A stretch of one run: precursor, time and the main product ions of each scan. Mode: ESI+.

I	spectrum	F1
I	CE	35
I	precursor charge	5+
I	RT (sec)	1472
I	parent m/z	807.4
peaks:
787.5(117) 905.6(26) 937.9(30) 947.1(41) 947.7(28) 959.5(52)
962.6(34) 965.3(45) 966.7(51) 971.8(70) 972.6(209) 976.2(341)
977.0(87) 979.7(47) 980.7(48) 983.9(347) 984.6(999) 1183.5(26)
$$$$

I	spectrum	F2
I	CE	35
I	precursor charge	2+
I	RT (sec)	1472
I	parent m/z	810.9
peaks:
666.1(224) 680.1(540) 681.1(84) 722.7(130) 727.5(53) 736.6(999)
737.6(215) 788.1(112) 789.3(42) 793.2(95) 994.5(42) 1065.6(77)
1066.7(49) 1164.7(215) 1165.7(88) 1166.7(42) 1221.6(87) 1222.5(53)
$$$$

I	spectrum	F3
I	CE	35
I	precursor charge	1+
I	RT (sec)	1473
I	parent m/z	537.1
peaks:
153.3(22) 181.1(999) 199.2(55) 289.2(67) 310.8(23) 321.1(260)
338.4(39) 339.1(62) 355.1(22) 397.2(145) 415.2(44) 460.0(38)
477.1(61) 486.6(22) 501.1(27) 517.1(30) 518.5(450) 519.2(531)
$$$$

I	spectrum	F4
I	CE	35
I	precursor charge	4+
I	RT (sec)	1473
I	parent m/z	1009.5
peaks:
937.4(182) 950.7(250) 957.4(220) 962.3(863) 963.0(311) 964.8(192)
973.1(244) 977.0(173) 979.8(313) 980.8(193) 984.0(220) 984.8(271)
987.2(167) 1154.0(223) 1206.8(192) 1216.4(999) 1311.6(485) 1312.5(419)
$$$$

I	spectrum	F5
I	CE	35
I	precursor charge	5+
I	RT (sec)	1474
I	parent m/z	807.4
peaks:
787.7(87) 947.4(57) 948.4(35) 960.6(32) 962.1(37) 966.2(34)
966.9(52) 968.9(28) 970.0(41) 972.1(238) 972.8(144) 973.6(68)
975.9(88) 976.5(492) 977.8(42) 980.7(81) 984.1(999) 984.8(757)
$$$$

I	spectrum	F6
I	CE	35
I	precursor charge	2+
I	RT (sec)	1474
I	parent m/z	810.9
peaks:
666.1(191) 679.9(402) 680.6(299) 681.5(47) 722.7(141) 723.5(44)
727.7(57) 736.6(999) 737.6(216) 788.2(173) 793.2(70) 994.5(51)
1065.6(97) 1066.6(65) 1164.5(221) 1165.6(142) 1221.7(79) 1222.7(95)
$$$$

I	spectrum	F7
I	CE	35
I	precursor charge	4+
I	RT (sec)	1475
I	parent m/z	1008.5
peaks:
950.8(485) 955.3(274) 956.2(209) 958.0(302) 962.4(799) 965.4(300)
973.5(224) 980.2(206) 984.3(795) 1202.1(226) 1206.9(513) 1216.0(999)
1216.9(784) 1296.2(246) 1306.2(291) 1307.3(210) 1311.6(745) 1312.5(638)
$$$$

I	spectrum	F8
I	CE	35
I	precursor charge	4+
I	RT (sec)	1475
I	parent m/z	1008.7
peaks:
947.3(280) 957.3(301) 958.4(395) 962.0(681) 962.7(918) 977.0(285)
977.7(408) 984.2(938) 1154.3(345) 1183.2(357) 1202.2(275) 1207.0(745)
1215.9(881) 1216.9(851) 1296.5(269) 1305.9(370) 1311.7(999) 1312.6(430)
$$$$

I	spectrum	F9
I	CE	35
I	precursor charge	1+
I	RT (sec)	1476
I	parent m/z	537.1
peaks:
181.1(999) 289.1(313) 311.3(25) 321.1(291) 331.2(51) 339.0(147)
355.1(21) 397.2(141) 415.0(72) 454.3(39) 475.2(25) 477.1(46)
501.3(46) 515.9(30) 517.7(69) 518.5(227) 519.1(687) 519.8(43)
$$$$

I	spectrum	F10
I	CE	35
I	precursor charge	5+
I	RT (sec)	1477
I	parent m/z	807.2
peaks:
778.6(23) 787.6(72) 793.2(26) 947.9(47) 960.7(23) 961.9(28)
966.0(60) 966.8(22) 968.6(35) 969.6(42) 972.1(169) 972.8(184)
976.2(262) 977.3(85) 979.7(35) 980.7(77) 983.8(241) 984.4(999)
$$$$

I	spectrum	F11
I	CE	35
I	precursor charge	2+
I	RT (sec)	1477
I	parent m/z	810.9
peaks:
665.8(140) 666.7(156) 680.1(999) 681.1(137) 722.4(141) 723.3(191)
736.3(816) 737.0(560) 737.7(360) 788.1(236) 789.2(81) 793.0(80)
994.4(85) 1065.5(133) 1164.6(224) 1165.6(155) 1221.7(169) 1222.7(83)
$$$$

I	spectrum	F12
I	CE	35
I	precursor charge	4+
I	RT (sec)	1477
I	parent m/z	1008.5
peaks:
947.8(226) 955.1(295) 955.8(241) 962.2(362) 962.9(495) 973.0(249)
973.9(224) 980.9(374) 984.4(495) 1154.4(361) 1215.6(280) 1216.4(964)
1217.2(400) 1274.0(260) 1295.9(225) 1305.3(219) 1311.8(999) 1312.8(412)
$$$$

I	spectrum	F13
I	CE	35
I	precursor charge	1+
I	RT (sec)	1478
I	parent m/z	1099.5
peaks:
379.4(28) 419.4(259) 437.3(325) 455.1(154) 567.4(29) 581.1(35)
595.3(217) 613.1(108) 631.1(306) 739.1(84) 775.3(102) 793.0(999)
794.1(37) 811.1(191) 936.5(33) 937.2(205) 966.3(74) 1008.9(112)
$$$$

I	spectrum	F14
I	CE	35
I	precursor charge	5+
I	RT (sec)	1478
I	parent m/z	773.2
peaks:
748.2(22) 753.6(100) 755.4(54) 904.9(89) 905.6(63) 909.3(21)
923.4(26) 924.1(55) 924.9(22) 929.4(79) 930.0(270) 934.1(50)
935.0(24) 937.5(42) 938.2(47) 938.9(20) 941.4(565) 942.1(999)
$$$$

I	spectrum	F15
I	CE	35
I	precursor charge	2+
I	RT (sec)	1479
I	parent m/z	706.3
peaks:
289.0(82) 403.1(45) 487.0(24) 525.4(24) 539.3(32) 557.3(82)
558.3(46) 649.0(62) 650.4(29) 666.9(31) 687.4(24) 829.2(72)
973.2(38) 991.0(999) 992.0(167) 1087.1(24) 1088.2(32) 1123.0(185)
$$$$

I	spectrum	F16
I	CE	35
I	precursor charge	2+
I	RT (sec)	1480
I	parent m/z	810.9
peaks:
666.1(183) 667.0(34) 680.1(542) 681.1(97) 722.7(182) 727.7(78)
736.6(999) 737.6(194) 788.2(225) 793.2(68) 794.1(36) 994.5(33)
1065.6(79) 1066.6(45) 1164.6(213) 1165.6(108) 1221.6(100) 1222.7(65)
$$$$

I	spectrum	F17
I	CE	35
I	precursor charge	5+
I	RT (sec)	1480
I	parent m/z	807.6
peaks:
788.1(55) 947.4(42) 959.7(19) 961.5(30) 962.3(43) 966.6(40)
969.2(25) 972.3(245) 973.2(99) 975.6(30) 976.3(243) 977.1(124)
979.5(37) 980.7(79) 983.6(21) 984.3(999) 985.5(55) 1183.4(19)
$$$$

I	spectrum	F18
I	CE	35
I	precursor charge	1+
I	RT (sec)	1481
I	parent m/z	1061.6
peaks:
381.4(260) 421.0(312) 421.7(330) 439.4(999) 457.3(305) 537.0(333)
567.2(259) 571.2(341) 597.5(334) 615.6(460) 735.5(252) 753.2(357)
765.0(729) 811.4(698) 951.6(244) 978.7(433) 984.2(710) 1010.1(615)
$$$$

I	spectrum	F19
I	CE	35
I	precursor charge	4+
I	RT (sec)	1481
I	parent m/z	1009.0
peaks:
919.1(184) 944.2(186) 950.5(229) 957.4(250) 962.0(691) 962.8(999)
980.0(475) 980.9(214) 984.2(754) 1154.1(264) 1206.6(231) 1215.7(212)
1216.5(708) 1297.0(186) 1305.6(185) 1306.5(336) 1311.7(674) 1312.8(558)
$$$$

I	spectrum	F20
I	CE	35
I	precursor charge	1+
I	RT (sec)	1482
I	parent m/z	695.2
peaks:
227.1(50) 245.1(182) 263.2(22) 367.1(54) 371.1(43) 385.1(34)
403.2(62) 407.2(22) 431.1(24) 433.1(999) 434.2(47) 515.0(90)
533.1(141) 551.2(192) 552.2(31) 569.1(243) 658.9(58) 677.1(30)
$$$$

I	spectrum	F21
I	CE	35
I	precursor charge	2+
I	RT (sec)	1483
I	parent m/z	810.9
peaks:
665.9(168) 666.6(181) 680.1(988) 680.9(193) 722.7(217) 727.8(86)
736.4(957) 737.1(999) 788.1(323) 789.2(92) 793.5(203) 994.6(101)
1065.6(153) 1066.6(88) 1164.6(341) 1165.6(149) 1221.6(168) 1222.6(107)
$$$$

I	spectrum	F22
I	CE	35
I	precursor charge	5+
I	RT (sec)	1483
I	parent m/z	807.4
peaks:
787.7(114) 937.7(45) 947.1(56) 947.8(41) 962.0(35) 965.2(48)
966.1(36) 967.1(36) 972.2(394) 973.2(86) 976.3(532) 977.1(155)
979.4(37) 980.1(32) 981.2(84) 983.9(499) 984.5(999) 985.4(166)
$$$$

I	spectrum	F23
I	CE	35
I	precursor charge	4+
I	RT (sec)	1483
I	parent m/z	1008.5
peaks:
937.0(292) 937.8(231) 955.6(479) 958.8(197) 962.3(721) 963.0(299)
973.2(202) 984.1(559) 1154.3(242) 1201.8(279) 1207.2(406) 1210.5(243)
1216.2(999) 1216.9(411) 1250.6(227) 1302.8(207) 1311.8(733) 1312.7(281)
$$$$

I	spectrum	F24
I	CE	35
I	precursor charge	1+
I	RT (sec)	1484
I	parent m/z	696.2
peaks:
227.1(66) 245.2(155) 263.1(30) 367.3(35) 371.1(53) 385.0(60)
403.2(44) 431.1(32) 433.0(999) 434.1(193) 515.0(56) 532.9(146)
551.2(226) 552.1(43) 569.0(194) 570.0(29) 659.0(39) 677.0(39)
$$$$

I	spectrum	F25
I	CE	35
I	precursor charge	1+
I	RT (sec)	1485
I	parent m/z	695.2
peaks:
227.0(41) 245.2(216) 263.1(45) 367.1(23) 371.2(33) 385.2(64)
403.1(26) 431.3(36) 433.1(999) 434.2(38) 515.1(65) 533.1(193)
534.2(31) 551.1(207) 552.4(19) 569.1(167) 658.8(41) 677.3(37)
$$$$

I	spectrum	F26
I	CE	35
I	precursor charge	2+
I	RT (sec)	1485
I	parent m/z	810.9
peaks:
666.2(210) 680.1(620) 681.0(96) 722.7(177) 727.8(103) 736.6(999)
737.5(277) 788.2(128) 789.2(50) 793.3(63) 794.0(71) 1065.6(76)
1066.6(56) 1164.6(214) 1165.6(128) 1166.6(50) 1221.7(98) 1222.6(55)
$$$$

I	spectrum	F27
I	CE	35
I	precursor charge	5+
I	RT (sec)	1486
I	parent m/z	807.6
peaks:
781.8(32) 787.1(31) 787.9(115) 947.5(42) 961.9(40) 962.7(34)
966.4(103) 969.6(61) 971.8(170) 972.5(383) 976.2(509) 977.1(135)
978.0(32) 979.7(43) 980.9(64) 984.0(999) 984.8(823) 985.9(58)
$$$$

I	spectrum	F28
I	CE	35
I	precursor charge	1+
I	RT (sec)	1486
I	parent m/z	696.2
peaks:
227.1(55) 245.2(121) 263.1(41) 307.1(28) 371.3(25) 385.1(32)
403.1(31) 433.1(999) 434.1(149) 514.9(73) 533.1(122) 534.1(33)
551.3(145) 552.3(24) 569.1(196) 570.3(26) 659.0(84) 677.1(50)
$$$$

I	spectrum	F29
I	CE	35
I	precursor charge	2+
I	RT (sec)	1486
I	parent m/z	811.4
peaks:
666.2(159) 680.1(555) 681.1(116) 722.6(140) 723.6(44) 727.7(53)
736.6(999) 737.7(205) 787.9(98) 788.6(96) 792.8(48) 793.7(65)
994.5(56) 1065.5(78) 1164.6(216) 1165.6(125) 1221.7(71) 1222.6(43)
$$$$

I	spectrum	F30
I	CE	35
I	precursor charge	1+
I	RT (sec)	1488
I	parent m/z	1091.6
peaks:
405.5(205) 423.4(999) 441.3(112) 501.0(47) 537.4(40) 555.3(200)
573.3(285) 581.4(758) 599.4(844) 695.3(91) 713.4(162) 731.5(375)
748.4(87) 749.2(210) 929.2(359) 966.0(55) 1009.6(59) 1012.7(42)
$$$$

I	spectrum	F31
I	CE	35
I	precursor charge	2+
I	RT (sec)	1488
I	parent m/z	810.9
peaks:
666.2(141) 667.1(54) 680.1(595) 681.0(158) 722.4(105) 723.1(80)
728.1(56) 736.7(999) 737.6(163) 788.1(181) 793.2(70) 794.1(45)
1065.5(77) 1066.6(55) 1164.6(209) 1165.6(139) 1221.5(77) 1222.5(54)
$$$$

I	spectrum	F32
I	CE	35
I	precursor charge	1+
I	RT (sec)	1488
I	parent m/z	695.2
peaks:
227.1(61) 245.1(226) 246.0(75) 319.0(38) 371.2(37) 385.0(115)
403.1(65) 433.1(999) 434.2(67) 515.1(52) 532.9(54) 533.7(61)
551.1(339) 569.1(213) 631.4(77) 658.5(37) 659.2(39) 677.5(57)
$$$$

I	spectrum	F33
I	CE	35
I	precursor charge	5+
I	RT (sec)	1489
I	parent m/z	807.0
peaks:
788.0(102) 948.2(29) 951.5(32) 960.4(40) 961.3(36) 966.4(62)
967.7(36) 969.5(60) 971.9(148) 972.6(142) 973.2(59) 976.0(228)
976.6(264) 977.5(101) 979.6(53) 980.8(79) 983.9(526) 984.6(999)
$$$$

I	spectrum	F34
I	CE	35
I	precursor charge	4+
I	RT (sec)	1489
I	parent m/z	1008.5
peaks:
950.4(175) 952.1(180) 958.2(211) 962.5(999) 965.5(209) 972.7(259)
976.8(175) 980.2(188) 981.0(203) 984.1(529) 991.5(173) 1154.4(263)
1206.9(413) 1208.1(243) 1216.1(762) 1216.9(452) 1263.0(222) 1311.8(407)
$$$$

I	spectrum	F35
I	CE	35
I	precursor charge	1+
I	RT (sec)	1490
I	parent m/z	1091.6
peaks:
351.1(26) 365.4(47) 405.4(183) 423.3(794) 441.3(235) 500.8(27)
537.5(30) 555.3(214) 572.7(75) 573.3(385) 581.4(999) 599.2(854)
695.4(60) 713.3(138) 731.2(458) 748.9(285) 766.6(35) 929.1(225)
$$$$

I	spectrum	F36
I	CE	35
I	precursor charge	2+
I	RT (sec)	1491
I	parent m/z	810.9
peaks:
665.9(152) 666.6(148) 679.8(588) 680.6(469) 681.5(79) 722.4(149)
723.1(118) 736.4(984) 737.1(999) 738.1(84) 788.2(264) 793.1(113)
1065.5(99) 1066.5(84) 1164.6(322) 1165.6(225) 1221.6(141) 1222.7(93)
$$$$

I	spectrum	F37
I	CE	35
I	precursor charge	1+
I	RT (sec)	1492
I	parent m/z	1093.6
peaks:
405.3(205) 423.3(999) 424.4(263) 441.3(256) 555.3(260) 573.2(469)
574.2(150) 581.3(958) 582.4(460) 599.2(848) 600.3(254) 713.3(130)
731.4(449) 732.3(139) 749.0(357) 750.0(156) 929.1(398) 930.1(125)
$$$$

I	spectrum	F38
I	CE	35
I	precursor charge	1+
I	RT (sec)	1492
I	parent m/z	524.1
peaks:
151.0(67) 184.2(183) 185.2(13) 321.1(116) 339.0(97) 367.1(102)
385.1(25) 428.8(14) 446.6(22) 447.3(28) 487.5(51) 488.2(108)
489.0(662) 490.1(30) 504.5(110) 506.0(214) 506.7(999) 507.7(63)
$$$$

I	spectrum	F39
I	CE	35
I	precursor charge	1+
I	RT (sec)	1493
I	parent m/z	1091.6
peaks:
365.4(52) 405.4(144) 423.5(807) 441.5(226) 501.1(33) 555.4(303)
572.6(43) 573.3(308) 581.3(999) 599.3(696) 677.4(37) 695.4(51)
713.5(96) 730.7(38) 731.4(380) 749.0(245) 767.1(37) 929.2(251)
$$$$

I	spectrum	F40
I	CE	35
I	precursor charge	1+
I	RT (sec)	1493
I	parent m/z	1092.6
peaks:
405.4(141) 423.3(999) 424.4(187) 441.2(262) 555.3(233) 573.2(435)
574.2(145) 581.4(974) 582.5(260) 599.3(869) 600.4(197) 695.4(77)
713.5(155) 731.3(550) 732.4(98) 748.9(368) 767.1(77) 929.2(272)
$$$$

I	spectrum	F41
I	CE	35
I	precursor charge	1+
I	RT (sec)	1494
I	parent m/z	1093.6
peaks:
405.4(148) 423.3(999) 424.4(296) 441.4(248) 555.3(241) 573.1(500)
574.2(123) 581.4(954) 582.5(377) 599.2(941) 600.4(319) 731.3(505)
732.3(206) 749.0(385) 750.1(167) 767.0(164) 929.1(414) 966.7(125)
$$$$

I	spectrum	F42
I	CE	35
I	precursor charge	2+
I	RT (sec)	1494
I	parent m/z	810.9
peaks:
308.3(45) 666.2(153) 667.1(50) 680.1(622) 681.0(145) 722.6(180)
727.7(51) 736.7(999) 737.6(209) 788.2(126) 793.2(87) 994.4(56)
1065.5(76) 1066.6(48) 1164.6(183) 1165.6(152) 1221.6(80) 1222.7(45)
$$$$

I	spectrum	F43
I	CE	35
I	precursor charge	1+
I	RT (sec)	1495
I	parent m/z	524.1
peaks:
151.1(49) 184.2(162) 321.1(132) 339.0(97) 367.2(91) 385.1(41)
428.8(20) 446.6(11) 447.3(28) 488.1(147) 488.9(679) 489.9(19)
502.5(10) 504.5(140) 505.6(74) 506.7(999) 507.7(42) 509.1(12)
$$$$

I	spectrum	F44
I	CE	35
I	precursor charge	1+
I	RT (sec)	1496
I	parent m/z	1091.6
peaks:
365.3(44) 405.5(148) 411.6(41) 423.4(551) 441.3(229) 519.5(39)
537.5(48) 555.3(140) 573.2(246) 581.3(999) 598.8(64) 599.5(637)
617.4(39) 695.2(32) 713.5(113) 731.3(258) 749.1(121) 929.2(221)
$$$$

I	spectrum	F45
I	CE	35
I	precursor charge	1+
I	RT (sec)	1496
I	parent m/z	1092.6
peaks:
405.3(174) 423.4(997) 424.4(229) 441.4(299) 555.2(144) 573.1(385)
581.3(999) 582.5(231) 599.3(831) 600.3(246) 713.4(101) 731.2(262)
732.3(138) 748.5(133) 749.1(240) 767.0(85) 929.1(356) 966.7(88)
$$$$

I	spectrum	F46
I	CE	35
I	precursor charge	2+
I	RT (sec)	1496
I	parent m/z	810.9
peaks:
666.1(154) 667.3(37) 680.1(630) 681.1(117) 722.7(132) 723.6(46)
727.7(65) 736.6(999) 737.6(202) 788.1(193) 793.2(81) 794.0(36)
994.6(43) 1065.5(96) 1164.6(204) 1165.5(100) 1221.6(62) 1222.6(72)
$$$$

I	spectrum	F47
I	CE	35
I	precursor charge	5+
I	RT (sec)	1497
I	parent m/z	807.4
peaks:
787.5(59) 937.8(26) 947.4(50) 959.9(33) 961.9(35) 965.1(28)
966.6(35) 969.4(30) 971.9(109) 972.8(206) 976.2(368) 977.5(82)
979.5(32) 980.3(22) 981.0(27) 983.6(24) 984.3(999) 985.7(21)
$$$$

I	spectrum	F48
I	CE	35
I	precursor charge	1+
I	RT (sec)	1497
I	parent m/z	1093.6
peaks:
405.3(178) 423.3(919) 424.4(342) 441.4(362) 442.4(224) 555.6(137)
573.2(177) 581.4(909) 582.4(400) 599.2(999) 600.3(456) 731.2(340)
749.2(327) 750.1(162) 766.9(104) 929.2(461) 930.2(170) 966.5(108)
$$$$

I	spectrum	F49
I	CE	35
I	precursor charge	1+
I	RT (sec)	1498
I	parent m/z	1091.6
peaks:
365.3(58) 405.5(142) 423.4(929) 424.4(49) 441.3(255) 537.3(32)
555.3(91) 573.1(59) 581.4(861) 599.3(999) 617.4(34) 713.4(71)
731.2(100) 748.8(207) 767.1(34) 928.6(98) 929.3(149) 967.0(39)
$$$$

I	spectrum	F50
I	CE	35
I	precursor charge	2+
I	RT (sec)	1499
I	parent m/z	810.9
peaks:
665.8(218) 666.5(252) 679.8(665) 680.6(522) 722.7(396) 727.8(107)
736.4(861) 737.0(999) 738.0(80) 788.2(348) 793.2(215) 994.5(69)
1065.6(141) 1066.5(70) 1164.6(300) 1165.5(131) 1221.6(164) 1222.7(91)
$$$$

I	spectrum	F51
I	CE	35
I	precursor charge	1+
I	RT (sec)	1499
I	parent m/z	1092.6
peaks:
365.4(80) 405.4(126) 423.4(862) 424.5(159) 441.3(249) 555.3(78)
573.1(168) 581.3(748) 582.5(288) 599.2(999) 600.2(215) 731.2(189)
732.2(77) 748.9(286) 750.1(95) 929.1(209) 930.3(123) 966.2(80)
$$$$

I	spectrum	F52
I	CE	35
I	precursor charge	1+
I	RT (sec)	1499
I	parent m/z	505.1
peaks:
147.2(15) 239.1(16) 255.2(17) 257.1(999) 258.1(135) 385.0(40)
419.1(59) 486.8(16)
$$$$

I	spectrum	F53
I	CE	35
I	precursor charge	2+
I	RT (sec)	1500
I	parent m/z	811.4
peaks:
665.8(73) 666.7(61) 680.1(535) 681.1(89) 722.4(103) 723.2(102)
727.7(46) 736.6(999) 737.6(220) 788.2(156) 789.1(60) 793.6(82)
1065.5(69) 1066.6(46) 1164.6(146) 1165.6(110) 1221.6(75) 1222.6(52)
$$$$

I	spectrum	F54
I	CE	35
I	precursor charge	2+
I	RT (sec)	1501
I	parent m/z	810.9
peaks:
666.2(220) 680.1(909) 681.0(195) 722.4(168) 723.1(144) 727.7(68)
736.4(999) 737.1(693) 738.0(128) 788.1(196) 789.0(60) 794.0(67)
1065.5(119) 1066.6(63) 1164.6(212) 1165.6(130) 1166.6(73) 1221.7(125)
$$$$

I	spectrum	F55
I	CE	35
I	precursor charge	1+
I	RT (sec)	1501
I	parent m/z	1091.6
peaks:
321.0(57) 365.5(71) 405.2(271) 423.4(593) 441.2(327) 554.0(68)
555.4(177) 573.3(96) 581.4(666) 599.4(999) 665.4(52) 667.6(51)
713.2(84) 731.4(147) 748.8(112) 929.2(231) 967.2(69) 1008.9(61)
$$$$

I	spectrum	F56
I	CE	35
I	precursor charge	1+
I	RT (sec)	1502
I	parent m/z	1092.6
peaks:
405.4(145) 423.4(999) 424.5(199) 441.3(214) 442.4(142) 555.5(74)
581.4(729) 582.4(313) 599.2(887) 600.3(280) 617.1(88) 713.9(125)
731.3(167) 732.3(53) 748.9(134) 929.0(240) 930.1(73) 967.0(87)
$$$$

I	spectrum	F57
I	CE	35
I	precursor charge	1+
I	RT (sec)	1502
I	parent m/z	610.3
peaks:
174.1(41) 192.1(30) 195.1(155) 236.3(87) 365.2(133) 366.3(60)
368.4(90) 395.4(34) 396.6(104) 397.3(999) 398.3(251) 399.4(37)
436.2(140) 437.3(29) 448.3(967) 449.3(267) 577.4(243) 578.3(79)
$$$$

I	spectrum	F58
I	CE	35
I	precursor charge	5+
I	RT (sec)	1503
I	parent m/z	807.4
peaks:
778.1(36) 787.4(106) 788.0(79) 947.4(29) 951.6(31) 961.6(33)
967.4(54) 969.4(37) 971.7(121) 972.5(292) 973.3(50) 976.2(491)
977.0(113) 979.8(49) 980.7(72) 984.0(999) 984.7(545) 985.5(87)
$$$$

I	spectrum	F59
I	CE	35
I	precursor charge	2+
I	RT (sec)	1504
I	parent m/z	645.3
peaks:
385.1(114) 394.0(149) 470.1(193) 482.0(276) 491.0(224) 542.9(57)
563.1(100) 563.9(53) 565.2(111) 572.1(999) 787.1(105) 805.1(358)
813.2(103) 939.1(191) 959.1(88) 980.7(88) 981.4(165) 982.4(61)
$$$$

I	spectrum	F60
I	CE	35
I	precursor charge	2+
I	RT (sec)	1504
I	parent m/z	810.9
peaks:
666.1(187) 680.1(622) 681.0(117) 722.3(92) 723.2(87) 727.8(63)
736.6(999) 737.6(187) 788.2(180) 789.1(50) 793.6(58) 994.5(51)
1065.5(99) 1164.6(198) 1165.6(120) 1166.7(47) 1221.6(77) 1222.6(47)
$$$$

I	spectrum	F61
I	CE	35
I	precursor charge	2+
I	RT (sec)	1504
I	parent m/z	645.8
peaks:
331.1(84) 394.3(125) 470.3(257) 476.1(74) 482.0(350) 491.0(75)
563.2(66) 564.2(101) 572.2(999) 787.2(85) 805.1(272) 806.1(105)
813.3(69) 939.2(139) 940.2(59) 959.1(65) 980.7(61) 981.3(175)
$$$$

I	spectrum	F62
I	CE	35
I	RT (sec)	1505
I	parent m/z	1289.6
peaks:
421.4(342) 439.4(352) 583.1(398) 597.1(312) 601.0(481) 759.1(306)
805.0(332) 939.4(263) 980.8(247) 1127.1(217) 1130.3(222) 1143.1(768)
1186.3(440) 1193.6(268) 1211.8(278) 1215.6(509) 1225.9(528) 1226.9(999)
$$$$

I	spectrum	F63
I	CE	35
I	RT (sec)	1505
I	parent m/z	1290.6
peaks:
421.4(229) 439.2(262) 565.4(171) 583.1(217) 597.3(242) 601.0(457)
741.2(281) 759.4(274) 777.0(284) 804.7(207) 805.3(526) 939.1(194)
981.1(565) 982.2(178) 1143.1(999) 1144.0(208) 1220.9(178) 1226.5(190)
$$$$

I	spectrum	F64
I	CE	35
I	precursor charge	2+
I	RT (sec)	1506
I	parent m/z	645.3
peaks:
331.2(77) 385.4(75) 394.2(132) 470.1(204) 482.1(476) 490.8(62)
543.1(58) 563.3(61) 564.0(65) 565.4(58) 572.0(999) 572.8(113)
601.1(70) 787.1(90) 805.1(345) 813.4(82) 939.1(173) 981.3(277)
$$$$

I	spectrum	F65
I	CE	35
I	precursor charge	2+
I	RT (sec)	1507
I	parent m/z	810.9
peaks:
665.9(167) 666.5(161) 680.1(999) 681.1(181) 722.7(263) 736.4(922)
737.1(983) 738.0(101) 788.1(254) 793.5(157) 994.5(79) 1065.5(147)
1066.6(75) 1164.6(285) 1165.6(214) 1166.6(79) 1221.6(156) 1222.7(93)
$$$$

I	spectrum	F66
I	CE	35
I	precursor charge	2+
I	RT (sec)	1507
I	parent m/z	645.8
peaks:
385.3(72) 394.2(111) 403.1(69) 470.2(214) 473.2(67) 476.1(50)
481.9(250) 482.6(89) 491.1(127) 572.3(999) 583.1(49) 787.1(66)
805.1(189) 806.2(67) 813.2(71) 939.1(122) 981.1(172) 982.2(56)
$$$$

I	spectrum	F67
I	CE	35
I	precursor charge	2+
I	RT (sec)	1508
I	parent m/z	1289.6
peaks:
439.3(194) 615.3(87) 805.2(102) 981.3(200) 1143.1(207) 1164.8(79)
1173.1(181) 1194.7(76) 1205.9(73) 1208.8(108) 1220.7(101) 1221.9(98)
1226.1(999) 1227.2(189) 1255.2(207) 1261.9(135) 1263.3(90) 1271.7(86)
$$$$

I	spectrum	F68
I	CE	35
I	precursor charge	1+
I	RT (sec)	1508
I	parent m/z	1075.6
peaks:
405.3(230) 423.3(772) 441.4(301) 555.4(249) 572.6(144) 573.3(190)
581.6(664) 599.4(669) 677.6(66) 713.0(108) 725.0(62) 731.3(359)
737.3(104) 749.0(390) 762.0(74) 912.9(141) 929.1(999) 981.0(63)
$$$$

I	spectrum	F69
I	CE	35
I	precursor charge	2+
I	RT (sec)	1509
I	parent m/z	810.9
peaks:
665.9(119) 666.5(80) 680.1(569) 681.0(78) 681.6(51) 722.6(190)
727.8(67) 736.6(999) 737.7(155) 788.1(167) 789.1(51) 793.7(51)
1065.5(104) 1066.5(51) 1164.5(218) 1165.6(122) 1221.7(84) 1222.6(53)
$$$$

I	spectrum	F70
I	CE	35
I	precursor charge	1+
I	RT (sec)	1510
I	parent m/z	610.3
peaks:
195.1(164) 236.2(80) 365.2(133) 366.3(44) 368.2(118) 380.1(39)
395.4(37) 396.4(40) 397.3(999) 398.3(253) 399.3(53) 436.2(144)
437.2(34) 448.2(887) 449.2(231) 577.3(226) 578.3(85) 592.3(36)
$$$$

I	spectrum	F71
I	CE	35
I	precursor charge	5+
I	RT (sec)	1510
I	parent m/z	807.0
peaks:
787.5(74) 938.0(32) 947.4(32) 951.5(21) 961.5(25) 962.4(23)
964.9(25) 966.2(32) 971.9(96) 972.6(195) 976.0(203) 976.7(186)
977.6(22) 979.9(64) 980.9(50) 983.6(30) 984.3(999) 985.6(24)
$$$$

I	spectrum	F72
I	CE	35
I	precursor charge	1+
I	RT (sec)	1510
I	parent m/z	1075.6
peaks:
402.8(98) 405.5(169) 423.5(999) 441.5(98) 452.6(104) 461.2(77)
555.5(224) 568.1(86) 573.3(613) 581.7(476) 599.3(883) 603.3(112)
713.4(225) 731.3(294) 737.2(154) 749.2(84) 929.0(892) 1022.3(137)
$$$$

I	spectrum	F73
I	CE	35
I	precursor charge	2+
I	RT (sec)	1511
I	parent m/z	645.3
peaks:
384.4(205) 393.3(226) 457.8(234) 469.3(330) 470.4(283) 481.0(241)
482.1(176) 490.3(325) 571.2(843) 572.2(999) 625.4(205) 626.4(148)
728.9(303) 804.0(266) 805.2(213) 813.4(161) 979.2(324) 981.1(376)
$$$$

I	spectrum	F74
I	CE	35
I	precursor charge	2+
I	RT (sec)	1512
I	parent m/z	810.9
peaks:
666.2(262) 680.1(920) 681.1(181) 722.6(275) 736.5(999) 737.2(927)
738.1(71) 788.2(298) 789.2(107) 792.7(65) 793.4(112) 994.4(95)
1065.6(133) 1164.6(325) 1165.7(158) 1166.7(69) 1221.7(130) 1222.7(67)
$$$$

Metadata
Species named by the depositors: Glycine max
MS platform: LTQ-FT (Thermo Fisher Scientific)
Sample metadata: organism: Glycine max; tissue: green seed; cultivar: Koitozairai
Title: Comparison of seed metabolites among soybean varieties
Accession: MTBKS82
